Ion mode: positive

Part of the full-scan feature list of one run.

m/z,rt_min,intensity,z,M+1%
157.998,0.06,1.2e1,-,-
128.949,0.14,4.5e1,-,-
186.958,0.14,3.3e1,-,-
139.957,0.15,1.4e1,-,-
114.968,0.16,1.3e1,-,-
117.934,0.20,2.1e1,-,-
258.887,0.20,1.5e1,-,-
130.965,0.23,4.2e1,-,-
143.958,0.24,2.6e1,-,-
145.932,0.25,3.2e1,-,-
117.930,0.26,2.3e1,-,-
145.926,0.30,2.6e1,-,-
135.942,0.30,1.2e1,-,-
130.965,0.34,4.1e1,-,-
112.956,0.35,1.5e1,-,-
145.928,0.36,3.1e1,-,-
118.938,0.37,1.2e1,-,-
128.950,0.41,4.7e1,-,-
258.872,0.41,1.1e1,-,-
130.963,0.45,4.8e1,-,-
117.936,0.45,2.2e1,-,-
186.956,0.46,3.2e1,-,-
142.962,0.46,1.1e1,-,-
159.961,0.49,1.5e1,-,-
128.946,0.53,3.8e1,-,-
182.966,0.53,1.4e1,-,-
128.950,0.60,4.5e1,-,-
186.950,0.60,3.8e1,-,-
143.960,0.60,2.4e1,-,-
113.962,0.63,4.6e1,-,-
117.935,0.65,2.3e1,-,-
143.960,0.67,1.3e1,-,-
129.137,0.67,1.2e1,-,-
203.918,0.69,2.4e1,-,-
146.161,0.69,5.0e1,-,-
123.037,0.69,2.1e1,-,-
270.944,0.70,7.1e1,-,-
330.849,0.70,5.7e1,-,-
524.882,0.70,4.8e1,-,-
152.032,0.70,3.2e1,-,-
272.936,0.70,2.7e1,-,-
151.947,0.70,1.8e1,-,-
110.261,0.70,1.4e1,-,-
445.829,0.71,6.9e1,-,-
526.889,0.71,5.6e1,-,-
556.850,0.71,5.3e1,-,-
301.892,0.71,4.6e1,-,-
296.937,0.71,4.3e1,-,-
613.854,0.71,4.3e1,-,-
472.817,0.71,3.3e1,-,-
153.032,0.71,2.4e1,-,-
105.002,0.71,2.3e1,-,-
113.009,0.71,2.2e1,-,-
902.747,0.71,1.8e1,-,-
269.943,0.72,5.7e1,-,-
327.890,0.72,5.5e1,-,-
446.825,0.72,5.4e1,-,-
557.841,0.72,5.2e1,-,-
615.846,0.72,4.8e1,-,-
675.800,0.72,4.6e1,-,-
100.023,0.72,4.5e1,-,-
232.921,0.72,3.7e1,-,-
588.800,0.72,3.5e1,-,-
482.835,0.72,3.4e1,-,-
117.944,0.72,3.4e1,-,-
754.847,0.72,2.7e1,-,-
816.764,0.72,2.4e1,-,-
110.315,0.72,2.0e1,-,-
302.889,0.72,1.9e1,-,-
336.920,0.72,1.7e1,-,-
730.825,0.72,1.7e1,-,-
667.763,0.72,1.2e1,-,-
475.769,0.73,5.4e1,-,-
612.875,0.73,4.3e1,-,-
785.793,0.73,2.9e1,-,-
567.833,0.73,2.3e1,-,-
400.824,0.73,2.0e1,-,-
358.826,0.78,5.0e1,-,-
350.767,0.85,2.7e1,-,-
118.083,0.87,4.8e1,-,-
513.110,0.89,4.1e1,-,-
111.041,0.92,6.0e1,-,-
1189.385,0.93,4.5e1,-,-
115.037,0.93,2.2e1,-,-
1569.964,0.93,1.9e1,-,-
136.059,0.94,7.1e1,-,-
514.118,0.94,4.3e1,-,-
1049.257,0.94,3.6e1,-,-
561.204,0.94,3.5e1,-,-
112.047,0.94,3.1e1,-,-
104.071,0.94,2.4e1,-,-
258.110,0.94,2.0e1,-,-
618.222,0.95,3.6e1,-,-
867.769,0.95,2.9e1,-,-
305.131,0.95,2.9e1,-,-
381.638,0.96,6.9e1,-,-
174.072,0.96,6.9e1,-,-
541.124,0.96,6.2e1,-,-
462.180,0.96,5.1e1,-,-
396.034,0.96,5.0e1,-,-
